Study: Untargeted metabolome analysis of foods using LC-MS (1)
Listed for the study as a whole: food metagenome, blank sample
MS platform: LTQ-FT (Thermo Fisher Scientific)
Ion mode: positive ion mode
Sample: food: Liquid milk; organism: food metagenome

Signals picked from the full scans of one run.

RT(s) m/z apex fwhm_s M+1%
2703 1129.404 3.3e4 20 -
2703 1097.435 3.3e4 13 -
2703 519.585 2.7e4 36 -
2703 875.759 2.7e4 13 -
2705 727.213 2.7e5 14 79
2705 873.156 2.1e5 13 57
2705 771.629 2.0e5 16 75
2705 793.051 1.8e5 16 52
2705 1091.069 1.7e5 11 -
2705 794.962 1.5e5 11 -
2705 874.355 1.1e5 22 -
2705 874.661 1.1e5 9 -
2705 971.173 9.8e4 15 95
2705 874.457 9.3e4 22 -
2705 793.961 8.8e4 16 -
2705 643.192 6.9e4 22 -
2705 971.399 6.7e4 28 96
2705 798.316 6.5e4 13 -
2705 872.154 6.1e4 14 -
2705 793.565 5.9e4 11 -
2705 876.749 5.7e4 14 -
2705 1097.058 5.6e4 13 98
2705 918.583 5.6e4 16 -
2705 969.458 5.3e4 11 -
2705 798.409 5.2e4 16 -
2705 1092.567 5.2e4 18 80
2705 874.850 4.9e4 16 -
2705 798.226 4.7e4 16 -
2705 970.952 4.4e4 15 207
2705 1092.695 4.4e4 18 -
2705 1092.442 4.4e4 13 -
2705 795.505 3.7e4 9 -
2705 1033.406 3.7e4 9 -
2705 1254.053 2.9e4 18 -
2707 772.431 2.3e5 16 -
2707 727.714 1.0e5 14 -
2707 613.801 9.0e4 18 -
2707 872.717 8.8e4 14 -
2707 1454.594 8.4e4 16 -
2707 1090.069 7.1e4 18 -
2707 424.943 4.8e4 28 -
2707 1245.496 4.5e4 15 -
2707 1180.464 4.4e4 13 -
2707 1033.532 4.3e4 11 -
2707 1180.609 4.2e4 11 -
2707 1253.640 4.2e4 15 -
2707 1251.645 3.9e4 13 -
2707 1343.874 3.2e4 58 -
2707 969.346 3.0e4 13 -
2707 731.870 3.0e4 13 -
2707 858.238 2.9e4 11 -
2709 873.057 3.2e5 18 -
2709 643.693 1.1e5 20 -
2709 964.537 7.8e4 16 -
2709 1377.377 6.6e4 9 -
2709 1181.039 4.6e4 11 -
2709 1377.544 4.5e4 11 -
2709 793.473 3.7e4 11 -
2710 993.557 9.2e4 17 -
2710 873.454 6.1e4 15 -
2710 918.358 5.4e4 15 -
2710 1247.647 5.3e4 26 -
2710 918.471 4.8e4 13 -
2710 794.231 3.5e4 15 -
2712 1243.657 1.3e5 15 -
2712 791.782 1.0e5 21 -
2712 870.660 8.1e4 13 -
2712 725.799 7.6e4 13 -
2712 992.553 6.5e4 9 -
2712 1247.504 4.5e4 20 -
2712 967.960 4.3e4 13 -
2712 503.968 4.0e4 8 -
2712 957.920 3.8e4 13 -
2714 993.056 2.0e5 13 16
2714 992.805 1.8e5 13 74
2714 791.692 1.3e5 9 -
2714 870.759 1.1e5 9 -
2714 1243.516 1.0e5 19 -
2714 867.138 8.1e4 20 -
2714 967.624 7.0e4 13 -
2714 751.652 6.9e4 9 -
2714 1243.226 5.9e4 19 -
2714 1450.600 5.8e4 13 -
2714 725.717 4.4e4 15 -
2714 1088.323 4.0e4 11 -
2714 871.160 3.9e4 15 -
2714 1088.079 3.8e4 11 109
2716 870.858 1.3e5 11 -
2716 870.959 1.2e5 13 -
2716 791.966 8.8e4 13 -
2716 791.509 7.6e4 11 -
2716 791.599 7.3e4 13 -
2716 1450.764 7.3e4 9 -
2716 1088.200 4.8e4 22 -
2716 964.283 3.3e4 18 -
2718 1003.964 1.5e5 17 -
2718 939.314 1.3e5 13 -
2718 920.462 1.3e5 13 92
2718 920.387 1.2e5 18 136
2718 1104.261 9.9e4 18 -
2718 1243.369 9.9e4 17 -
2718 1104.363 9.7e4 9 -
2718 791.873 9.4e4 19 -
2718 1243.943 9.1e4 13 -
2718 1408.472 9.0e4 13 -
2718 805.128 7.6e4 9 -
2718 920.885 6.4e4 15 -
2718 1408.350 5.9e4 15 95
2718 939.149 5.3e4 15 180
2718 967.174 4.3e4 9 117
2720 1004.149 2.0e5 13 -
2720 1004.239 1.6e5 17 -
2720 1216.641 1.4e5 16 -
2720 1243.801 1.2e5 17 -
2720 851.748 1.1e5 13 -
2720 1380.445 1.0e5 11 -
2720 939.231 9.7e4 19 -
2720 849.740 9.7e4 17 -
2720 867.290 9.7e4 11 -
2720 1004.512 8.2e4 13 -
2720 867.061 7.9e4 17 -
2720 1024.615 6.9e4 15 -
2720 789.114 6.9e4 15 -
2720 1024.708 6.9e4 11 -
2720 866.903 6.8e4 15 -
2720 1104.162 6.6e4 19 114
2720 920.301 5.4e4 17 248
2720 1012.025 5.3e4 11 -
2720 1004.690 4.8e4 11 -
2720 871.262 4.5e4 13 -
2720 751.770 3.9e4 35 -
2722 1004.057 1.7e5 11 -
2722 920.554 1.5e5 15 -
2722 920.470 1.4e5 13 -
2722 1380.200 1.4e5 11 -
2722 805.341 1.0e5 15 -
2722 1004.421 1.0e5 17 -
2722 939.398 9.5e4 19 -
2722 1408.720 9.0e4 9 -
2722 1156.606 8.9e4 15 -
2722 866.984 8.7e4 15 -
2722 1380.577 8.7e4 15 -
2722 1216.785 8.3e4 16 -
2722 1104.458 7.9e4 17 -
2722 809.724 6.5e4 9 -
2722 809.623 6.3e4 9 86
2722 1380.824 5.3e4 15 -
2722 1024.524 5.0e4 9 -
2722 751.785 3.6e4 15 -
2722 1064.311 3.5e4 17 -
2723 1004.332 1.6e5 13 -
2723 1348.869 1.2e5 11 136
2723 899.693 1.2e5 9 -
2723 1349.038 1.1e5 15 -
2723 1216.354 1.1e5 18 -
2723 1380.324 1.0e5 13 -
2723 1419.250 1.0e5 15 -
2723 1216.499 1.0e5 11 -
2723 1104.561 9.9e4 19 -
2723 849.818 9.9e4 15 -
2723 1418.912 9.8e4 18 -
2723 1064.557 9.4e4 11 -
2723 946.499 9.2e4 9 -
2723 1408.595 8.4e4 13 -
2723 1216.928 8.1e4 9 -
2723 850.050 7.8e4 17 -
2723 1419.082 7.5e4 9 -
2723 946.275 7.4e4 26 -
2723 1156.462 7.3e4 15 -
2723 899.916 7.3e4 11 -
2723 1004.599 7.0e4 13 -
2723 939.566 6.9e4 15 -
2723 851.849 6.5e4 7 -
2723 1227.071 6.4e4 11 -
2723 946.612 6.2e4 11 -
2723 805.199 6.0e4 13 -
2723 1226.960 5.7e4 9 -
2723 1417.897 5.5e4 9 -
2723 850.125 5.0e4 15 -
2723 1011.895 4.9e4 8 -
2723 1380.700 4.3e4 17 -
2723 1419.416 4.3e4 13 -
2725 899.582 1.3e5 8 -
2725 809.824 1.1e5 11 -
2725 1349.373 1.0e5 15 -
2725 1216.210 1.0e5 15 -
2725 721.598 9.5e4 11 -
2725 899.471 8.5e4 9 113
2725 1156.319 7.7e4 13 -
2725 1118.215 7.6e4 13 -
2725 867.447 7.0e4 17 -
2725 1118.420 6.5e4 7 -
2725 1310.040 4.9e4 8 -
2725 1012.158 4.8e4 11 -
2727 721.398 1.4e5 15 -
2727 721.198 1.4e5 7 -
2727 1380.077 1.1e5 15 -
2727 1064.433 6.1e4 19 -
2729 1009.722 2.7e5 29 -
2729 1413.514 9.1e4 13 -
2729 943.476 8.5e4 27 -
2731 676.372 2.1e5 15 -
2731 1015.666 1.9e5 20 94
2731 903.260 1.9e5 18 -
2731 903.037 1.6e5 16 -
2731 1031.732 1.3e5 15 -
2731 1413.210 1.2e5 18 -
2731 1016.289 1.1e5 15 -
2731 883.883 1.0e5 33 -
2731 1089.013 8.1e4 29 -
2731 576.351 7.2e4 11 -
2731 1009.502 6.9e4 13 -
2732 675.620 3.6e5 13 102
2732 1015.791 2.9e5 13 -
2732 1160.762 2.6e5 15 -
2732 1087.317 2.4e5 31 -
2732 1010.082 2.3e5 18 60
2732 1160.904 2.2e5 15 -
2732 1178.011 2.0e5 22 -
2732 1161.046 2.0e5 18 -
2732 963.082 1.8e5 18 -
2732 903.017 1.8e5 13 -
2732 902.951 1.4e5 18 -
2732 1444.121 1.2e5 11 -
2732 1160.475 1.2e5 24 -
2732 1161.333 1.2e5 18 -
2732 1413.413 1.1e5 9 -
2732 1010.224 1.1e5 29 -
2732 962.883 1.0e5 18 -
2732 936.141 9.9e4 13 -
2732 1033.091 9.3e4 7 -
2732 1112.402 9.0e4 16 -
2732 1004.133 6.4e4 15 -
2732 984.888 6.2e4 11 -
2735 1087.471 3.5e5 20 26
2735 1086.625 3.2e5 16 86
2735 942.543 3.1e5 15 -
2735 941.142 2.9e5 15 -
2735 963.017 2.7e5 11 -
2735 1111.327 2.4e5 13 -
2735 690.502 2.2e5 35 -
2735 613.785 2.1e5 33 -
2735 1010.011 2.0e5 11 72
2735 1178.179 1.9e5 24 -
2735 1032.019 1.9e5 13 -
2735 1411.311 1.9e5 20 251
2735 1055.095 1.7e5 13 -
2735 1161.190 1.6e5 20 -
2735 1111.095 1.6e5 27 -
2735 1111.237 1.5e5 16 -
2735 1088.861 1.5e5 16 -
2735 552.409 1.4e5 37 -
2735 1110.864 1.4e5 24 -
2735 903.078 1.4e5 22 -
2735 394.580 1.2e5 31 -
2735 424.932 1.2e5 27 -
2735 943.942 1.2e5 20 -
2735 1111.175 1.2e5 22 -
2735 902.820 1.1e5 35 156
2735 1380.955 9.9e4 39 -
2735 460.338 9.6e4 27 -
2735 1091.543 9.4e4 20 -
2735 1284.736 8.9e4 22 -
2735 1179.263 8.8e4 18 -
2735 831.241 8.5e4 18 -
2735 944.008 8.4e4 26 -
2735 1312.932 7.8e4 15 -
2735 1112.474 7.7e4 9 -
2735 1203.603 7.1e4 13 -
2735 1111.481 6.2e4 13 -
2736 830.892 3.9e5 11 -
2736 1087.705 3.6e5 11 -
2736 1176.345 3.6e5 22 180
2736 1411.411 2.6e5 24 246
2736 1087.778 2.5e5 25 73
2736 830.713 2.2e5 13 40
2736 1160.616 2.1e5 20 -
2736 1087.240 2.0e5 24 -
2736 1031.659 1.7e5 16 -
2736 1111.014 1.6e5 18 -
2736 1010.141 1.5e5 11 58
2736 784.619 1.5e5 30 -
2736 1055.239 1.3e5 15 -
2736 1110.938 1.3e5 27 -
2736 902.926 1.2e5 20 -
2736 1090.233 1.1e5 16 -
2736 944.075 9.9e4 16 -
2736 1033.161 9.7e4 15 -
2736 784.898 9.5e4 15 -
2736 944.141 9.2e4 22 -
2736 1012.861 8.3e4 9 -
2736 1179.345 8.0e4 31 -
2736 884.824 7.6e4 20 -
2736 1032.152 7.0e4 20 -
2736 1031.517 6.1e4 9 -
2738 1283.648 3.9e5 20 -
2738 1176.928 3.6e5 20 57
2738 1283.282 3.5e5 15 -
2738 1009.937 3.1e5 20 48
2738 941.810 3.0e5 26 54
2738 831.067 3.0e5 11 -
2738 883.133 2.4e5 15 -
2738 831.008 2.3e5 22 -
2738 963.149 2.3e5 26 -
2738 613.798 1.9e5 31 -
2738 882.383 1.8e5 16 -
2738 1284.012 1.8e5 20 -
2738 1031.583 1.7e5 13 92
2738 883.072 1.7e5 15 96
2738 1203.686 1.6e5 11 -
2738 1009.222 1.5e5 20 -
2738 942.875 1.5e5 25 92
2738 1283.922 1.4e5 22 85
2738 849.895 1.3e5 22 -
2738 1041.778 1.3e5 13 -
2738 1380.991 1.2e5 15 -
2738 1055.385 1.2e5 18 -
2738 902.890 1.2e5 22 -
2738 1008.222 1.2e5 22 -
2738 1012.787 1.1e5 13 -
2738 941.073 1.1e5 16 -
2738 812.834 1.1e5 22 -
2738 883.946 1.1e5 27 -
2738 1055.168 1.0e5 16 -
2738 1443.821 9.9e4 11 94
2738 945.002 9.7e4 20 -
2738 1179.430 9.4e4 18 -
2738 751.770 7.6e4 26 -
2738 674.480 6.2e4 15 -
2738 518.088 5.0e4 67 -
2740 1085.855 4.1e5 18 -
2740 830.773 3.4e5 18 -
2740 942.674 3.3e5 22 30
2740 882.446 2.8e5 16 -
2740 1086.700 2.6e5 20 -
2740 1085.780 2.5e5 20 -
2740 1177.091 2.5e5 18 65
2740 1031.870 2.3e5 24 -
2740 963.215 2.3e5 15 -
2740 830.653 2.3e5 15 -
2740 1008.297 2.2e5 16 60
2740 1015.917 2.1e5 18 -
2740 613.775 2.1e5 27 -
2740 784.842 2.0e5 16 -
2740 1009.998 1.8e5 11 -
2740 1016.043 1.8e5 18 -
2740 962.951 1.7e5 15 105
2740 1176.177 1.7e5 16 -
2740 1178.261 1.6e5 24 -
2740 1087.855 1.6e5 20 -
2740 784.729 1.5e5 13 -
2740 1285.104 1.4e5 15 -
2740 424.927 1.3e5 35 -
2740 945.209 1.2e5 20 -
2740 942.330 1.1e5 16 -
2740 1032.232 1.1e5 16 -
2740 1444.224 9.8e4 25 -
2740 1012.426 9.7e4 13 -
2740 1085.699 9.6e4 13 -
2740 883.260 8.6e4 16 118
2740 784.951 7.6e4 9 -
2740 902.639 6.6e4 15 -
2742 882.509 3.5e5 18 137
2742 1283.192 3.3e5 20 -
2742 1283.738 3.2e5 25 -
2742 1283.827 2.7e5 20 -
2742 1031.805 2.3e5 18 -
2742 1412.211 1.9e5 24 -
2742 781.587 1.9e5 9 -
2742 1011.080 1.7e5 16 -
2742 1088.936 1.6e5 13 -
2742 1283.100 1.6e5 27 -
2742 1088.626 1.4e5 18 -
2742 1088.010 1.2e5 15 -
2742 831.126 1.1e5 28 -
2742 781.769 1.1e5 9 -
2742 908.145 1.1e5 16 133
2742 941.434 8.2e4 13 179
2744 1010.153 2.2e5 14 -
2744 784.674 2.0e5 13 -
2744 1443.467 2.0e5 16 -
2744 942.409 1.8e5 22 206
2744 1009.150 1.6e5 24 -
2744 830.597 1.4e5 25 -
2744 1203.515 1.3e5 18 -
2744 1011.223 1.2e5 31 -
2744 943.743 1.2e5 31 -
2744 943.608 6.9e4 20 -
2744 882.597 5.7e4 14 -
2744 1089.315 4.9e4 13 -
2745 1176.261 3.6e5 20 -
2745 882.947 3.1e5 20 -
2745 1049.978 1.8e5 20 -
2745 1178.341 1.6e5 18 -
2745 883.821 1.5e5 25 -
2745 789.142 1.5e5 43 -
2745 908.312 1.4e5 13 -
2745 784.785 1.4e5 29 -
2745 1177.678 1.3e5 25 -
2745 838.844 1.3e5 11 -
